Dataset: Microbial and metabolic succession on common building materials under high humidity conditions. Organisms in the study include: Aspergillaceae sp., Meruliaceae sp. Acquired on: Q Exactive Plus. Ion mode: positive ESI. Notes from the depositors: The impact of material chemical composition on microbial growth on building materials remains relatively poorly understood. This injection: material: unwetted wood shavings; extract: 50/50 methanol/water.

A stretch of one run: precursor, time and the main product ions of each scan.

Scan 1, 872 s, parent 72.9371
mz:
50.768,53.673,55.055
I:
86,78,100

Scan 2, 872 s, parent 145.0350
mz:
62.929,63.004,72.009,81.014,82.065,84.959,100.075,103.955,104.008,121.966,122.019,131.961,135.982,136.035
I:
15,4,6,2,4,4,26,100,26,33,26,5,3,3

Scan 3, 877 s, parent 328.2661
mz:
75.026,93.036,98.984,117.073,172.862,190.872,208.883,218.867,236.877,245.864,246.862,263.876,264.872,286.219
I:
100,11,36,11,8,28,26,48,29,3,90,3,38,15

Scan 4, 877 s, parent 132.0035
mz:
72.937,75.026,77.999,78.999,79.997,83.997,88.004,89.002,98.961,113.964,114.966,115.964,117.959,127.979
I:
35,14,9,37,17,7,46,24,8,100,21,92,46,8

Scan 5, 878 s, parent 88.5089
mz:
61.029,70.065,72.044
I:
100,44,25

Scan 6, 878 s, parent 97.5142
mz:
51.907,54.076,56.050,56.965,72.937,77.998
I:
15,15,89,38,100,25

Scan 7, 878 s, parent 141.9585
mz:
56.965,61.007,70.013,77.020,79.018,86.025,88.023,97.969,100.957,102.013,113.964
I:
10,86,100,4,42,2,3,1,1,2,3

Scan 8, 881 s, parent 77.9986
mz:
53.475,54.321,56.965,61.011,63.998,68.949
I:
5,5,8,37,100,6

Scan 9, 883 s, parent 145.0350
mz:
62.929,63.004,72.009,81.014,82.065,84.960,100.076,103.955,104.009,121.966,122.019,131.962,135.982,136.035
I:
16,4,6,4,4,7,28,100,42,34,39,7,3,4

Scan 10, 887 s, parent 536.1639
mz:
73.046,128.154,131.051,149.045,172.032,184.137,203.822,216.974,281.051,299.061,436.076
I:
12,7,8,53,8,7,8,7,100,46,8

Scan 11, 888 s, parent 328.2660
mz:
75.026,93.036,98.984,117.073,172.861,190.872,208.882,218.867,236.877,245.865,246.862,264.872,286.218,304.231
I:
85,8,44,10,4,29,30,45,28,4,100,39,11,6

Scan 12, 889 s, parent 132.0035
mz:
72.937,73.065,75.026,77.999,78.999,79.996,88.004,89.002,98.961,113.963,114.965,115.964,117.959,127.979
I:
51,8,13,8,30,16,36,22,7,100,20,78,37,7

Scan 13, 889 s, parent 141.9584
mz:
56.965,60.044,61.007,70.013,77.020,79.018,86.026,88.023,97.969,100.957,102.013,113.964,120.023,125.023
I:
10,1,83,100,5,42,3,3,2,1,4,5,1,1

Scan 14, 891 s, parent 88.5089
mz:
55.587,59.130,61.028,70.065,83.589
I:
13,14,91,100,16

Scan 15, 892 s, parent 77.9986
mz:
51.562,61.011,63.998
I:
6,19,100

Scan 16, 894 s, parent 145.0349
mz:
62.929,63.004,72.009,82.065,84.960,100.076,103.955,104.009,121.966,122.019,128.071,131.962,135.981,136.035
I:
17,5,5,5,11,30,100,53,33,49,3,6,4,4

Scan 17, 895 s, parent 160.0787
mz:
56.942,72.937,74.042,75.026,92.053,97.969,113.964,114.091,117.959,118.032,131.049,133.065,136.043,141.958
I:
9,11,5,26,19,22,100,5,7,40,11,14,6,10

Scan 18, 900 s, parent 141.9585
mz:
56.942,56.965,60.044,61.007,70.013,77.020,79.018,88.023,97.101,97.969,100.957,102.013,113.964,120.024
I:
4,10,3,83,100,3,41,3,2,4,2,8,9,2
